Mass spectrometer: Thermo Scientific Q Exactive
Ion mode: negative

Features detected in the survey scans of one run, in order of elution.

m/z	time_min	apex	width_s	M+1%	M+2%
320.092	8.03	4.0e5	12	-	-
383.084	8.03	1.0e5	10	-	-
105.955	8.04	6.6e4	7	-	-
405.065	8.06	6.5e4	10	-	-
131.035	8.07	2.9e5	29	6	-
273.992	8.07	5.9e4	13	-	-
253.005	8.08	1.2e5	11	-	-
284.267	8.08	1.1e5	94	-	-
208.020	8.08	7.9e4	16	-	-
359.045	8.08	6.6e4	10	-	-
145.989	8.09	7.6e4	10	-	-
250.031	8.11	2.4e5	26	-	-
347.103	8.11	1.4e5	11	17	-
240.081	8.11	1.2e5	18	-	-
170.046	8.11	4.8e4	7	-	-
144.067	8.12	1.5e5	8	-	-
205.160	8.12	5.6e4	87	-	-
118.993	8.14	2.0e5	3	-	-
404.104	8.15	5.6e4	23	-	-
242.176	8.17	4.6e5	97	-	-
122.025	8.17	3.2e5	29	7	-
135.045	8.17	1.1e5	17	-	-
288.109	8.17	6.0e4	7	-	-
119.077	8.18	2.3e5	5	-	-
133.063	8.19	2.1e5	5	-	-
141.071	8.19	1.8e5	5	-	-
148.906	8.19	6.4e4	22	-	-
87.045	8.20	1.5e5	95	-	-
305.903	8.20	6.5e4	5	-	-
350.040	8.21	1.7e5	12	-	-
243.179	8.21	5.7e4	92	-	-
105.019	8.21	5.0e4	10	-	-
174.986	8.21	4.9e4	139	-	-
115.077	8.22	2.2e5	124	-	-
118.994	8.22	2.1e5	7	-	-
228.160	8.22	7.3e4	75	-	-
305.906	8.22	6.7e4	5	-	-
132.966	8.23	2.1e5	5	-	-
140.964	8.23	1.7e5	5	-	-
99.009	8.23	1.7e5	23	-	-
173.045	8.23	9.0e4	35	-	-
105.955	8.23	7.4e4	19	-	-
215.837	8.23	5.8e4	21	-	-
129.019	8.26	3.5e5	9	-	-
212.093	8.26	1.2e5	6	-	-
143.916	8.26	1.1e5	14	-	-
136.892	8.26	7.2e4	42	-	-
256.083	8.27	6.1e4	5	-	-
784.150	8.27	6.1e4	5	-	-
171.958	8.27	5.7e4	15	-	-
519.075	8.27	5.6e4	18	-	-
134.895	8.28	2.0e5	68	-	-
99.926	8.28	1.4e5	14	-	-
194.906	8.28	1.3e5	38	-	-
174.041	8.28	6.0e4	7	-	-
103.040	8.29	4.3e5	17	-	-
141.071	8.29	1.8e5	8	-	-
119.077	8.31	2.5e5	8	-	-
158.090	8.33	5.8e4	25	-	-
119.077	8.34	2.5e5	6	-	-
141.071	8.34	1.5e5	6	-	-
177.040	8.34	1.0e5	38	-	-
105.019	8.34	8.0e4	18	-	-
310.102	8.35	1.6e5	9	16	-
617.186	8.35	6.1e4	9	-	-
457.155	8.35	5.4e4	6	-	-
118.993	8.37	3.2e5	7	-	-
145.989	8.37	2.2e5	6	-	-
140.963	8.37	1.8e5	18	-	-
175.061	8.37	7.5e4	27	-	-
76.012	8.37	6.3e4	19	-	-
133.033	8.38	6.0e4	8	-	-
228.049	8.39	3.3e5	13	11	-
337.063	8.39	1.7e5	11	17	-
293.099	8.39	1.6e5	6	-	-
147.043	8.39	1.1e5	7	-	-
209.041	8.40	2.9e5	8	-	-
475.111	8.40	2.1e5	11	18	-
497.093	8.40	1.5e5	13	17	-
159.030	8.40	8.0e4	27	-	-
150.921	8.40	7.2e4	26	-	-
106.025	8.40	7.2e4	5	-	-
595.204	8.40	6.8e4	6	-	-
182.009	8.40	6.8e4	8	-	-
245.971	8.40	4.9e4	11	-	-
133.064	8.41	2.4e5	4	-	-
191.020	8.41	1.0e5	25	-	-
262.093	8.41	7.5e4	5	-	-
135.045	8.42	1.2e5	5	-	-
133.033	8.43	6.7e4	3	-	-
173.057	8.44	3.8e5	7	8	-
87.009	8.44	3.1e5	84	-	-
106.024	8.44	7.9e4	27	-	-
103.040	8.44	4.3e5	3	-	-
119.076	8.44	2.4e5	3	-	-
306.247	8.44	1.6e5	7	-	-
305.045	8.44	1.1e5	13	-	-
148.063	8.44	4.5e4	35	-	-
304.061	8.45	2.0e5	13	-	-
288.109	8.45	1.0e5	6	-	-
135.045	8.45	1.0e5	2	-	-
123.056	8.46	4.9e4	143	-	-
254.078	8.47	5.5e4	10	-	-
121.039	8.48	3.2e5	226	-	-
72.993	8.48	2.9e5	12	-	-
307.074	8.48	1.7e5	9	-	-
92.011	8.48	9.1e4	23	-	-
236.971	8.48	7.7e4	51	-	-
104.007	8.48	6.3e4	23	-	-
143.046	8.48	4.6e4	16	-	-
635.142	8.49	3.5e5	10	22	9
279.035	8.49	2.3e5	10	10	-
307.075	8.49	2.2e5	10	-	-
369.072	8.49	1.8e5	11	-	-
235.991	8.49	1.3e5	13	-	-
329.062	8.49	1.3e5	20	-	-
157.050	8.49	6.6e4	52	-	-
288.066	8.49	6.4e4	13	-	-
278.038	8.49	5.8e4	13	-	-
942.225	8.49	5.8e4	9	48	-
920.243	8.49	5.6e4	6	-	-
275.021	8.49	4.8e4	6	-	-
228.099	8.49	4.6e4	9	-	-
71.013	8.50	4.3e5	10	-	-
321.087	8.50	2.6e5	30	11	-
135.045	8.50	1.1e5	4	-	-
330.054	8.50	5.6e4	18	-	-
118.994	8.51	2.9e5	5	-	-
87.009	8.52	3.3e5	137	-	-
71.013	8.53	3.8e5	8	-	-
140.964	8.53	1.5e5	6	-	-
247.971	8.54	1.2e5	12	-	-
88.040	8.55	3.3e5	26	-	-
118.993	8.55	2.9e5	9	-	-
657.124	8.55	1.3e5	15	14	-
344.032	8.55	7.9e4	14	-	-
142.051	8.55	5.9e4	34	-	-
461.096	8.55	5.1e4	11	-	-
679.106	8.55	4.8e4	18	-	-
205.072	8.57	9.7e4	9	-	-
249.966	8.57	4.6e4	16	-	-
126.905	8.58	2.1e5	4	-	-
350.040	8.58	1.8e5	19	-	-
217.992	8.58	1.2e5	15	-	-
105.954	8.58	7.3e4	23	-	-
314.946	8.59	9.0e4	55	-	-
154.012	8.59	7.0e4	17	-	-
175.036	8.59	4.6e4	6	-	-
133.033	8.60	1.5e5	10	-	-
111.947	8.60	1.3e5	34	-	-
79.957	8.61	1.3e5	49	-	-
112.937	8.61	1.2e5	6	-	-
95.952	8.61	6.3e4	27	-	-
132.966	8.62	1.6e5	4	-	-
391.054	8.62	1.4e5	38	-	-
217.007	8.62	1.3e5	15	-	-
403.555	8.63	9.4e4	6	-	-
182.043	8.63	7.4e4	9	-	-
214.033	8.63	6.5e4	19	-	-
236.015	8.63	6.0e4	17	-	-
126.905	8.64	2.3e5	5	-	-
118.994	8.64	1.8e5	5	-	-
273.038	8.65	4.9e4	8	-	-
107.994	8.66	8.5e4	146	-	-
141.071	8.67	1.5e5	8	-	-
262.093	8.67	9.2e4	6	-	-
106.025	8.67	8.0e4	11	-	-
202.026	8.69	1.3e5	58	-	-
135.045	8.69	1.2e5	14	-	-
278.000	8.69	8.2e4	27	-	-
410.061	8.69	6.4e4	22	-	-
148.906	8.70	6.9e4	34	-	-
413.036	8.71	8.9e4	17	-	-
207.945	8.71	5.4e4	11	-	-
146.908	8.72	1.7e5	34	-	-
101.981	8.72	6.5e4	15	-	-
188.939	8.72	5.6e4	12	-	-
126.905	8.73	2.4e5	4	-	-
119.077	8.74	2.6e5	17	-	-
204.970	8.74	9.3e4	14	-	-
271.998	8.74	7.7e4	63	-	-
246.981	8.74	7.3e4	11	-	-
133.064	8.74	6.7e4	5	-	-
270.003	8.75	2.1e5	71	-	-
181.009	8.75	1.7e5	27	-	-
162.960	8.75	1.0e5	23	-	-
143.991	8.76	2.1e5	22	-	-
203.023	8.76	1.6e5	58	-	-
118.993	8.77	2.4e5	7	-	-
140.964	8.78	1.4e5	21	-	-
124.984	8.81	1.5e5	28	-	-
135.045	8.81	9.9e4	3	-	-
426.026	8.81	7.6e4	10	-	-
448.008	8.81	5.1e4	10	-	-
126.905	8.82	2.6e5	4	-	-
282.948	8.82	6.8e4	18	-	-
202.029	8.83	6.8e4	55	-	-
175.036	8.85	2.1e5	5	-	-
135.045	8.85	1.0e5	5	-	-
134.865	8.85	8.1e4	25	-	-
258.038	8.85	4.8e4	11	-	-
118.994	8.86	2.3e5	6	-	-
96.930	8.86	7.7e4	6	-	-
105.955	8.87	8.1e4	12	-	-
203.919	8.87	6.4e4	18	-	-
403.556	8.88	1.3e5	6	39	-
326.097	8.90	7.3e4	8	-	-
157.976	8.92	6.1e4	19	-	-
134.866	8.92	5.3e4	27	-	-
132.868	8.93	1.5e5	25	-	-
135.045	8.93	8.8e4	3	-	-
119.018	8.95	4.5e5	7	-	-
106.025	8.95	5.7e4	21	-	-
141.071	8.96	1.2e5	3	-	-
174.992	8.97	1.1e5	43	-	-
171.958	8.98	4.9e4	38	-	-
181.938	8.99	2.9e5	22	-	-
118.993	8.99	2.7e5	3	-	-
200.945	8.99	2.6e5	21	-	-
235.953	8.99	1.8e5	25	-	-
335.065	9.00	2.5e5	10	13	-
236.988	9.01	1.1e5	5	-	-
440.132	9.01	6.6e4	7	-	-
158.934	9.01	5.9e4	21	-	-
135.045	9.02	1.0e5	10	-	-
260.873	9.02	1.0e5	12	-	-
301.887	9.02	5.2e4	18	-	-
178.963	9.03	2.7e5	20	-	-
219.562	9.03	1.0e5	7	24	-
181.014	9.03	9.1e4	20	-	-
402.082	9.03	4.6e4	8	-	-
143.916	9.04	1.9e5	33	-	-
140.963	9.04	1.1e5	4	-	-
178.951	9.04	5.5e4	10	-	-
118.942	9.05	3.3e5	20	-	-
238.891	9.05	2.3e5	8	-	-
218.905	9.05	9.8e4	7	-	-
358.841	9.05	7.3e4	7	-	-
189.052	9.05	7.0e4	12	-	-
433.032	9.05	4.6e4	7	-	-
196.885	9.06	3.2e5	4	-	-
97.959	9.06	2.9e5	5	-	-
314.877	9.06	1.5e5	5	-	-
196.932	9.06	1.2e5	4	-	-
195.927	9.06	1.2e5	4	-	-
259.839	9.06	1.0e5	3	-	-
179.883	9.06	9.3e4	4	-	-
176.917	9.06	7.7e4	4	-	-
492.879	9.06	4.9e4	4	-	-
336.859	9.07	2.5e5	6	-	-
456.808	9.07	8.0e4	5	-	-
232.883	9.07	6.2e4	7	-	-
154.966	9.07	5.1e4	7	-	-
252.915	9.08	1.7e5	6	-	-
270.925	9.08	1.3e5	6	-	-
404.044	9.08	1.2e5	10	-	-
119.077	9.09	2.3e5	8	-	-
208.952	9.09	1.9e5	4	-	-
180.942	9.09	4.7e4	10	-	-
96.991	9.10	3.0e5	3	-	-
138.971	9.10	8.2e4	22	-	-
343.091	9.10	6.3e4	8	-	-
165.019	9.11	2.5e5	9	-	-
196.895	9.11	9.7e4	17	-	-
210.910	9.12	2.5e5	12	-	-
230.934	9.12	5.7e4	7	-	-
173.981	9.14	1.6e5	12	-	-
192.988	9.16	1.0e5	9	-	-
188.963	9.16	6.0e4	10	-	-
195.963	9.18	4.9e4	7	-	-
118.993	9.19	2.6e5	6	-	-
766.108	9.19	7.6e4	6	-	-
383.052	9.20	1.9e5	5	-	-
317.099	9.21	5.3e4	4	-	-
219.562	9.22	3.4e5	5	21	-
440.132	9.22	2.0e5	5	23	-
368.038	9.22	4.6e4	9	-	-
179.056	9.23	5.5e4	21	-	-
628.056	9.26	1.0e5	7	21	-
290.099	9.26	6.1e4	6	-	-
168.991	9.27	1.1e5	8	-	-
268.974	9.27	6.2e4	5	-	-
261.002	9.27	4.7e4	7	-	-
268.916	9.27	4.6e4	7	-	-
253.009	9.28	7.0e4	11	-	-
355.088	9.28	6.0e4	8	-	-
270.932	9.29	3.1e5	7	14	-
540.053	9.30	2.8e5	8	16	-
234.002	9.30	1.7e5	8	-	-
135.045	9.30	1.1e5	38	-	-
217.072	9.30	8.0e4	7	-	-
343.020	9.31	7.1e4	5	-	-
684.084	9.31	5.9e4	8	-	-
289.068	9.31	5.6e4	5	-	-
758.090	9.31	5.5e4	7	-	-
535.037	9.35	6.7e4	5	-	-
106.025	9.35	4.9e4	27	-	-
143.108	9.38	2.1e5	207	-	-
317.099	9.39	8.6e4	5	-	-
175.025	9.40	1.4e5	6	-	-
119.077	9.41	2.4e5	3	-	-
141.071	9.41	8.4e4	27	-	-
229.012	9.42	9.7e4	12	-	-
613.140	9.43	3.0e5	5	21	-
140.964	9.43	7.9e4	4	-	-
221.060	9.43	7.4e4	19	-	-
337.001	9.43	7.0e4	13	-	-
162.893	9.43	6.5e4	24	-	-
118.993	9.44	2.3e5	5	-	-
238.870	9.44	5.6e4	23	-	-
237.871	9.44	5.1e4	25	-	-
240.871	9.45	7.6e4	26	-	-
382.052	9.45	4.6e4	12	-	-
386.024	9.49	5.6e4	9	-	-
234.872	9.49	4.9e4	25	-	-
345.010	9.50	8.9e4	10	-	-
289.068	9.51	9.4e4	5	-	-
85.029	9.52	3.6e5	7	5	-
111.009	9.52	2.6e5	6	-	-
118.994	9.52	1.8e5	2	-	-
148.952	9.52	5.2e4	36	-	-
587.029	9.53	2.1e5	7	20	-
119.077	9.53	2.0e5	2	-	-
282.020	9.53	1.1e5	5	-	-
405.032	9.53	5.8e4	10	-	-
422.954	9.53	5.4e4	9	-	-
203.056	9.56	2.0e5	8	9	-
119.076	9.56	2.0e5	3	-	-
189.040	9.56	1.5e5	12	-	-
101.061	9.57	2.0e5	219	-	-
199.170	9.57	1.7e5	216	-	-
129.092	9.57	1.0e5	202	-	-
236.023	9.57	9.8e4	7	-	-
105.955	9.58	7.1e4	30	-	-
356.103	9.59	8.8e4	21	-	-
118.993	9.61	2.2e5	7	-	-
140.963	9.61	7.9e4	4	-	-
175.025	9.62	2.0e5	14	-	-
445.053	9.63	3.1e5	7	12	-
156.998	9.63	1.2e5	168	-	-
182.989	9.63	4.9e4	117	-	-
114.934	9.66	2.1e5	21	-	-
117.929	9.67	4.5e5	21	8	-
236.953	9.67	3.9e5	21	-	-
99.926	9.67	3.1e5	45	-	-
115.921	9.67	1.3e5	21	-	-
118.927	9.67	1.1e5	15	-	-
241.217	9.67	5.8e4	107	-	-
237.953	9.67	4.9e4	9	-	-
196.902	9.67	4.7e4	21	-	-
195.906	9.68	3.4e5	21	11	-
272.883	9.68	1.5e5	21	-	-
297.107	9.68	1.1e5	9	-	-
304.061	9.68	1.0e5	7	-	-
132.900	9.68	6.0e4	15	-	-
187.025	9.68	5.6e4	18	-	-
136.892	9.69	3.3e5	20	-	-
160.935	9.69	1.6e5	21	-	-
159.939	9.69	1.0e5	21	-	-
156.998	9.69	9.6e4	3	-	-
319.089	9.69	5.0e4	6	-	-
135.895	9.70	1.2e5	17	-	-
354.061	9.71	1.0e5	7	-	-
141.071	9.71	8.1e4	8	-	-
192.911	9.72	1.2e5	21	-	-
162.914	9.73	4.7e4	21	-	-
161.914	9.74	3.6e5	23	-	-
156.998	9.74	1.0e5	5	-	-
119.076	9.75	1.9e5	4	-	-
126.905	9.76	2.8e5	62	-	-
118.993	9.76	2.5e5	18	-	-
205.035	9.76	2.0e5	15	10	-
190.036	9.76	9.5e4	11	-	-
140.963	9.76	8.3e4	18	-	-
216.854	9.76	5.5e4	15	-	-
146.046	9.77	2.3e5	13	-	-
510.999	9.78	4.9e4	14	-	-
78.959	9.80	3.0e5	4	-	-
229.012	9.80	1.3e5	11	-	-
156.998	9.80	1.0e5	4	-	-
261.073	9.80	7.0e4	7	-	-
508.025	9.80	5.3e4	11	-	-
448.004	9.81	1.4e5	12	-	-
266.900	9.84	1.4e5	7	-	-
235.046	9.86	1.1e5	10	-	-
303.131	9.86	5.0e4	9	-	-
196.895	9.86	4.9e4	10	-	-
244.952	9.87	1.1e5	8	-	-
247.057	9.87	8.8e4	6	-	-
156.998	9.89	1.0e5	5	-	-
341.025	9.89	7.7e4	25	-	-
188.957	9.89	6.4e4	10	-	-
344.000	9.90	4.8e4	27	-	-
135.045	9.91	9.8e4	10	-	-
196.976	9.92	7.2e4	12	-	-
119.077	9.94	2.5e5	12	-	-
141.071	9.94	8.1e4	15	-	-
505.979	9.95	2.4e5	7	13	-
275.088	9.95	1.0e5	7	-	-
191.104	9.95	4.6e4	11	-	-
